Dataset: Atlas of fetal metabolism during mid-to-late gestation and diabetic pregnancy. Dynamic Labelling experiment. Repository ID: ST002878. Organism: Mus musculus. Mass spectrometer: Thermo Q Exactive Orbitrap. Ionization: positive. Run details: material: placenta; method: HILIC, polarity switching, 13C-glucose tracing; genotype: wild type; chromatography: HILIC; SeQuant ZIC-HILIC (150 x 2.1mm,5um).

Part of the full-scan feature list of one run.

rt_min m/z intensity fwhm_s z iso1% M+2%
11.28 213.1205 8.6e3 17 - - -
11.28 444.2690 6.2e3 28 - - -
11.28 163.1074 4.7e3 31 - - -
11.28 122.0268 4.7e3 28 - - -
11.28 160.9011 4.6e3 164 - - -
11.28 140.0370 4.6e3 24 - - -
11.28 304.8807 3.5e3 99 - - -
11.34 155.0787 1.1e4 27 - - -
11.34 177.0606 9.4e3 21 - - -
11.34 920.5339 8.4e3 21 - - -
11.34 250.0375 8.2e3 21 - - -
11.34 920.3914 7.1e3 21 - - -
11.34 920.8198 6.0e3 38 - - -
11.34 356.8546 5.4e3 102 - - -
11.39 115.0866 4.9e4 27 - - -
11.39 279.6852 1.6e4 24 2 33 -
11.39 250.8910 1.3e4 126 - - -
11.39 70.0657 4.7e3 31 - - -
11.39 217.0531 4.7e3 24 - - -
11.39 306.8697 4.0e3 106 - - -
11.39 172.1691 3.4e3 89 - - -
11.39 396.8471 3.2e3 51 - - -
11.39 231.1335 3.0e3 21 - - -
11.39 213.1841 2.8e3 31 - - -
11.45 405.0080 2.3e4 17 - - -
11.45 499.0780 1.1e4 14 - - -
11.45 116.1070 9.0e3 41 - - -
11.45 714.4717 5.6e3 38 - - -
11.45 87.0444 3.4e3 20 - - -
11.45 162.9066 3.2e3 27 - - -
11.45 290.8522 3.1e3 86 - - -
11.45 255.0682 2.7e3 92 - - -
11.45 268.1031 2.7e3 34 - - -
11.51 523.9962 7.2e4 17 1 11 -
11.51 545.9781 2.2e4 17 - - -
11.51 567.9599 1.6e4 17 - - -
11.51 589.9416 9.5e3 17 - - -
11.51 145.1332 7.9e3 24 - - -
11.51 239.1129 6.9e3 21 - - -
11.51 279.1006 3.2e3 55 - - -
11.56 146.9253 5.6e3 164 - - -
11.62 340.8810 2.1e4 113 - - -
11.62 341.0022 1.1e4 17 - - -
11.62 714.8060 7.4e3 24 - - -
11.62 714.7238 6.6e3 41 - - -
11.62 240.1699 3.9e3 58 - - -
11.62 344.8907 3.5e3 48 - - -
11.62 169.0968 2.8e3 27 - - -
11.68 234.9171 7.4e4 116 - - -
11.68 144.9272 7.2e4 168 - - -
11.68 274.9094 4.7e4 113 - - -
11.68 168.9457 3.7e4 123 - - -
11.68 252.0244 1.6e4 379 - - -
11.68 380.8732 1.1e4 69 - - -
11.68 362.0219 8.4e3 109 - - -
11.68 288.2272 7.7e3 14 - - -
11.68 175.1437 7.3e3 17 - - -
11.68 202.9331 6.0e3 99 - - -
11.68 714.5562 5.3e3 38 - - -
11.68 304.8984 4.6e3 106 - - -
11.68 423.9594 3.8e3 96 - - -
11.68 659.8217 3.7e3 28 - - -
11.68 208.9384 3.7e3 99 - - -
11.68 103.0868 3.5e3 55 - - -
11.68 402.8807 3.4e3 31 - - -
11.68 246.9210 3.2e3 65 - - -
11.68 366.8718 3.0e3 44 - - -
11.68 467.9854 3.0e3 31 - - -
11.68 282.8700 3.0e3 69 - - -
11.68 199.1434 2.8e3 28 - - -
11.74 130.0861 5.8e4 18 - - -
11.74 144.1380 9.1e3 31 - - -
11.74 290.8832 8.9e3 113 - - -
11.74 357.9883 7.6e3 106 - - -
11.74 714.6396 7.5e3 41 - - -
11.74 316.1871 4.7e3 82 - - -
11.74 376.0163 4.1e3 113 - - -
11.74 225.1841 3.3e3 44 - - -
11.74 204.0862 2.9e3 41 - - -
11.74 114.1277 2.9e3 27 - - -
11.74 240.9177 2.8e3 24 - - -
11.74 99.0807 2.8e3 48 - - -
11.74 232.9111 2.3e3 24 - - -
11.74 156.1097 2.2e3 41 - - -
11.79 405.1982 2.2e4 178 - - -
11.79 190.1566 1.2e4 18 - - -
11.79 112.0759 7.3e3 127 - - -
11.79 317.9960 7.2e3 115 - - -
11.79 446.8448 5.6e3 106 - - -
11.79 318.8989 5.3e3 102 - - -
11.79 402.0142 4.1e3 102 - - -
11.79 145.0969 3.4e3 54 - - -
11.79 300.8838 3.2e3 24 - - -
11.79 250.9993 3.1e3 58 - - -
11.79 397.9981 3.0e3 48 - - -
11.79 271.2257 2.9e3 31 - - -
11.79 404.8574 2.8e3 21 - - -
11.79 177.1271 2.7e3 45 - - -
11.85 224.8805 6.9e3 113 - - -
11.85 99.0443 3.4e3 123 - - -
11.85 136.1118 3.3e3 72 - - -
11.91 230.9158 4.4e3 106 - - -
11.91 124.1120 4.3e3 135 - - -
11.91 214.9833 2.7e3 65 - - -
11.96 184.8885 1.0e4 116 - - -
11.96 128.0817 3.3e3 106 - - -
11.96 198.1233 3.3e3 85 - - -
11.96 218.9360 2.7e3 14 - - -
11.96 110.1047 2.6e3 48 - - -
12.02 88.1124 2.4e4 27 - - -
12.02 398.8389 4.5e3 110 - - -
12.08 140.9588 5.5e3 137 - - -
12.08 228.0059 3.4e3 75 - - -
12.08 130.9576 3.2e3 65 - - -
12.13 487.2116 2.5e4 24 1 20 -
12.13 509.1934 6.9e3 24 - - -
12.13 200.1278 3.1e3 47 - - -
12.13 274.9933 3.1e3 44 - - -
12.13 375.9542 3.0e3 41 - - -
12.13 126.0544 2.8e3 24 - - -
12.13 452.8787 2.8e3 41 - - -
12.13 253.1789 2.7e3 109 - - -
12.13 204.9125 2.6e3 24 - - -
12.13 128.9484 2.6e3 37 - - -
12.13 108.0446 2.2e3 20 - - -
12.19 325.1594 7.7e4 24 1 13 -
12.19 144.1016 6.6e4 27 1 7 -
12.19 112.1082 1.1e4 101 - - -
12.19 369.1230 1.0e4 24 - - -
12.19 163.1073 2.8e3 24 - - -
12.25 347.1412 2.4e4 24 - - -
12.25 244.9319 7.5e3 143 - - -
12.25 137.0247 4.3e3 158 - - -
12.25 177.1271 3.4e3 37 - - -
12.25 249.1842 3.2e3 21 - - -
12.25 213.1840 2.7e3 24 - - -
12.25 291.1693 2.6e3 65 - - -
12.30 95.0607 5.0e4 14 - - -
12.30 372.2149 2.8e4 20 1 14 -
12.30 183.1099 2.4e4 20 - - -
12.30 205.0919 2.1e4 20 - - -
12.30 98.0967 1.2e4 44 - - -
12.30 292.8752 7.1e3 61 - - -
12.30 245.0838 5.7e3 17 - - -
12.30 162.1251 5.3e3 13 - - -
12.30 143.1176 5.0e3 21 - - -
12.30 292.0345 4.7e3 41 - - -
12.30 212.1142 4.0e3 24 - - -
12.30 360.8629 3.9e3 82 - - -
12.30 197.1166 2.8e3 34 - - -
12.30 151.0750 2.7e3 34 - - -
12.30 392.2860 2.5e3 34 - - -
12.36 422.8638 3.9e3 99 - - -
12.36 133.1010 3.3e3 95 - - -
12.36 223.1684 2.5e3 20 - - -
12.42 219.9824 4.7e3 85 - - -
12.42 378.8732 4.1e3 92 - - -
12.42 162.9066 2.9e3 54 - - -
12.42 153.0655 2.5e3 24 - - -
12.47 273.9592 3.5e3 44 - - -
12.47 240.9178 2.4e3 24 - - -
12.53 117.1022 2.1e4 30 - - -
12.53 296.9250 1.6e4 105 - - -
12.53 112.0757 7.8e3 47 - - -
12.53 335.1564 5.0e3 88 - - -
12.53 375.9358 3.3e3 54 - - -
12.53 120.0556 2.8e3 89 - - -
12.53 123.9642 2.5e3 17 - - -
12.59 352.9201 5.8e3 61 - - -
12.59 103.0868 5.8e3 66 - - -
12.59 256.0581 5.2e3 116 - - -
12.59 202.0680 4.8e3 85 - - -
12.59 351.9360 4.1e3 37 - - -
12.59 88.0219 3.1e3 47 - - -
12.59 144.0427 3.1e3 54 - - -
12.59 194.1365 2.7e3 37 - - -
12.59 378.8992 2.5e3 37 - - -
12.64 95.0606 6.2e4 17 - - -
12.64 362.8963 5.0e3 102 - - -
12.64 438.8397 4.5e3 68 - - -
12.64 318.9376 3.8e3 68 - - -
12.64 186.1850 3.6e3 47 - - -
12.64 300.8965 3.3e3 68 - - -
12.64 221.0165 2.8e3 37 - - -
12.70 664.7831 2.0e4 36 2 63 -
12.70 431.9849 1.7e4 13 - - -
12.70 261.1203 1.3e4 78 - - -
12.70 279.1004 3.0e3 54 - - -
12.75 388.0213 6.0e4 16 - - -
12.75 136.0213 4.2e4 156 - - -
12.75 206.1515 4.0e4 23 2 22 -
12.75 276.0705 3.7e4 13 - - -
12.75 286.0548 3.6e4 13 - - -
12.75 555.1448 3.4e4 13 - - -
12.75 410.0032 3.3e4 13 - - -
12.75 212.0557 1.3e4 20 - - -
12.75 225.1227 3.1e3 109 - - -
12.81 445.1634 1.7e4 46 - - -
12.81 354.2090 4.2e3 100 - - -
12.81 195.1377 3.6e3 50 - - -
12.81 332.1843 3.4e3 57 - - -
12.86 212.1028 3.6e4 59 - - -
12.86 130.0803 1.9e4 16 - - -
12.86 147.1205 1.4e4 23 - - -
12.86 130.0928 8.5e3 20 - - -
12.86 85.0651 5.5e3 23 - - -
12.86 709.7876 4.8e3 39 - - -
12.86 224.1271 3.6e3 36 - - -
12.86 188.1280 3.4e3 36 - - -
12.86 129.1272 3.3e3 110 - - -
12.86 126.0549 3.2e3 67 - - -
12.86 171.1201 3.2e3 60 - - -
12.91 95.0606 7.0e4 103 1 8 -
12.91 185.0682 5.6e4 16 - - -
12.91 399.1552 5.3e4 20 1 13 -
12.91 212.0862 5.3e4 42 - - -
12.91 207.0501 4.1e4 20 - - -
12.91 112.0758 3.4e4 26 - - -
12.91 311.0342 3.0e4 20 - - -
12.91 101.1075 2.9e4 23 - - -
12.91 423.1813 2.5e4 26 1 20 -
12.91 479.1214 2.2e4 20 - - -
12.91 567.2421 1.6e4 20 - - -
12.91 385.0272 1.5e4 29 - - -
12.91 212.0779 1.3e4 46 - - -
12.91 505.1189 1.2e4 23 - - -
12.91 289.0524 1.1e4 23 - - -
12.91 363.0453 1.1e4 29 - - -
12.91 207.0917 1.1e4 23 - - -
12.91 337.1809 1.1e4 13 - - -
12.91 333.0161 1.1e4 33 - - -
12.91 152.0677 1.0e4 20 - - -
12.91 375.1364 1.0e4 13 - - -
12.91 229.0734 9.9e3 23 - - -
12.91 307.0501 8.6e3 26 - - -
12.91 501.1028 8.4e3 20 - - -
12.91 202.6466 7.2e3 13 - - -
12.91 212.0609 7.1e3 33 - - -
12.91 571.0905 6.9e3 20 - - -
12.91 522.1212 6.3e3 16 - - -
12.91 647.2073 5.3e3 13 - - -
12.91 273.0676 5.2e3 20 - - -
12.91 236.0803 5.2e3 40 - - -
12.91 183.1377 4.8e3 123 - - -
12.91 117.0910 4.7e3 193 - - -
12.91 244.1324 4.1e3 29 - - -
12.91 214.1791 3.0e3 26 - - -
12.97 402.1631 5.5e4 20 1 18 -
12.97 147.1186 4.5e4 23 - - -
12.97 148.1095 4.4e4 23 - - -
12.97 213.0938 3.9e4 72 - - -
12.97 184.0898 2.8e4 26 - - -
12.97 465.1269 2.7e4 23 - - -
12.97 130.0912 2.6e4 20 - - -
12.97 212.0808 2.6e4 46 - - -
12.97 315.1992 2.2e4 16 - - -
12.97 130.0901 1.4e4 23 - - -
12.97 603.2310 1.1e4 13 - - -
12.97 570.2499 1.1e4 13 - - -
12.97 247.0423 1.0e4 26 - - -
12.97 443.1445 1.0e4 13 - - -
12.97 144.9927 9.9e3 60 - - -
12.97 633.2129 9.4e3 17 - - -
12.97 189.0810 9.3e3 23 - - -
12.97 111.0918 9.3e3 23 - - -
12.97 424.1447 9.1e3 29 - - -
12.97 113.0903 8.0e3 62 - - -
12.97 413.1625 6.6e3 13 - - -
12.97 215.1020 6.2e3 43 - - -
12.97 380.1180 4.7e3 20 - - -
12.97 291.1693 4.5e3 23 - - -
12.97 209.0594 4.3e3 236 - - -
12.97 151.0863 4.1e3 105 - - -
12.97 118.0685 3.9e3 223 - - -
12.97 235.0745 3.8e3 23 - - -
12.97 244.1901 3.6e3 29 - - -
12.97 187.0962 3.6e3 36 - - -
12.97 99.0807 3.4e3 50 - - -
12.97 136.0867 3.4e3 36 - - -
12.97 308.0901 3.3e3 33 - - -
13.02 502.9963 7.8e3 29 - - -
13.02 147.1234 6.4e3 20 - - -
13.02 170.0914 6.2e3 23 - - -
13.02 212.1270 6.1e3 85 - - -
13.02 213.1228 4.9e3 488 - - -
13.02 258.2784 4.8e3 480 - - -
13.02 389.0109 4.8e3 13 - - -
13.02 238.1793 4.3e3 227 - - -
13.02 160.9666 4.0e3 36 - - -
13.02 236.0805 3.9e3 20 - - -
13.02 158.0961 3.6e3 200 - - -
13.02 232.0397 3.1e3 23 - - -
13.08 297.0399 3.5e4 33 - - -
13.08 337.0321 2.6e4 36 - - -
13.08 285.0683 8.1e3 23 - - -
13.08 425.0194 6.6e3 26 - - -
13.08 353.0058 3.9e3 16 - - -
13.08 523.0852 3.8e3 17 - - -
13.08 227.2000 3.4e3 60 - - -
13.14 128.0705 2.8e4 49 - - -
13.14 214.6463 2.0e4 23 2 23 -
13.14 403.0038 1.7e4 26 - - -
13.14 354.9981 7.3e3 43 - - -
13.14 710.0742 6.1e3 13 - - -
13.14 313.0139 5.8e3 26 - - -
13.14 129.0909 4.8e3 223 - - -
13.14 99.0919 4.3e3 20 - - -
13.14 421.1714 3.3e3 20 - - -
13.19 442.9955 6.4e3 33 - - -
13.19 133.1009 3.7e3 43 - - -
13.19 140.0703 3.4e3 36 - - -
13.24 339.3437 4.2e3 36 - - -
13.30 185.1279 1.4e4 23 - - -
13.30 400.8549 4.3e3 13 - - -
13.36 226.9037 1.8e4 174 - - -
13.36 369.2482 1.3e4 23 - - -
13.36 70.0643 6.7e3 30 - - -
13.36 266.8960 6.6e3 150 - - -
13.36 240.1698 3.8e3 13 - - -
13.36 224.8804 3.8e3 180 - - -
13.36 102.1279 3.7e3 20 - - -
13.36 124.9374 3.7e3 43 - - -
13.36 141.0655 3.4e3 27 - - -
13.36 262.1428 3.3e3 20 - - -
13.41 179.1279 4.2e4 23 2 18 -
13.41 168.9457 3.4e4 217 - - -
13.41 174.1234 9.1e3 16 - - -
13.41 184.8884 6.8e3 187 - - -
13.41 243.1573 6.2e3 20 - - -
13.41 202.8852 4.9e3 147 - - -
13.41 163.0290 4.2e3 27 - - -
13.41 146.0808 3.7e3 33 - - -
13.41 79.0229 3.0e3 23 - - -
13.47 357.2483 3.7e4 26 1 21 -
13.47 175.1058 1.6e4 16 - - -
13.47 260.1709 8.6e3 23 - - -
13.47 380.8727 7.7e3 157 - - -
13.47 169.1333 6.3e3 440 - - -
13.47 180.9036 6.1e3 154 - - -
13.47 194.1365 4.7e3 23 - - -
13.47 280.2625 4.1e3 20 - - -
13.47 213.6384 3.9e3 13 - - -
13.47 87.0787 3.8e3 20 - - -
13.47 318.9376 3.7e3 27 - - -
13.47 271.2256 3.6e3 26 - - -
13.47 208.9385 2.8e3 26 - - -
13.52 157.1081 2.9e4 26 - - -
13.52 179.0896 2.8e4 23 - - -
13.52 186.9115 2.7e4 167 - - -
13.52 155.1063 2.6e4 764 - - -
13.52 70.0650 1.9e4 20 - - -
13.52 213.0742 1.2e4 23 - - -
13.52 325.0457 1.1e4 16 - - -
13.52 235.0562 9.4e3 20 - - -
13.52 180.0736 7.5e3 20 - - -
13.52 150.1122 6.1e3 318 - - -
13.52 185.1532 5.7e3 86 - - -
13.52 163.0386 4.8e3 162 - - -
13.52 131.1288 4.6e3 26 - - -
13.52 199.1433 4.5e3 23 - - -
13.52 268.1031 4.1e3 107 - - -
13.52 186.1850 4.0e3 16 - - -
13.52 224.1271 3.2e3 26 - - -
13.52 266.9655 3.2e3 33 - - -
13.57 130.0973 8.2e4 26 1 7 -
13.57 175.1106 7.8e4 23 - - -
13.57 175.1248 4.0e4 30 - - -
13.57 175.1084 3.4e4 30 - - -
13.57 219.1081 2.5e4 20 - - -
13.57 241.0638 1.8e4 20 - - -
13.57 114.1025 1.7e4 23 - - -
13.57 259.0745 1.5e4 16 - - -
13.57 250.8910 9.8e3 163 - - -
13.57 253.0954 7.6e3 23 - - -
13.57 184.9194 6.3e3 150 - - -
13.57 193.0017 6.2e3 600 - - -
13.57 365.0381 5.8e3 13 - - -
13.57 186.2212 5.0e3 30 - - -
13.57 73.0638 3.8e3 33 - - -
13.57 212.1638 3.4e3 60 - - -
13.63 244.9319 8.6e3 237 - - -
13.63 242.8777 5.7e3 63 - - -
13.63 146.9252 5.3e3 39 - - -
13.63 356.8544 5.1e3 83 - - -
13.63 160.9011 4.6e3 46 - - -
13.63 175.1388 4.3e3 16 - - -
13.63 182.1172 3.7e3 46 - - -
13.63 88.0219 3.0e3 46 - - -
13.69 112.1085 9.2e3 130 - - -
13.69 290.8831 7.0e3 173 - - -
13.69 105.0700 3.0e3 26 - - -
13.74 234.9170 5.6e4 200 - - -
13.74 274.9094 3.3e4 183 - - -
13.74 433.3297 1.1e4 932 - - -
13.74 113.1092 6.5e3 173 - - -
13.74 250.9992 4.6e3 56 - - -
13.74 388.2525 3.3e3 67 - - -
13.79 283.1740 5.1e3 324 - - -
13.79 446.8438 4.0e3 20 - - -
13.79 300.1428 3.2e3 29 - - -
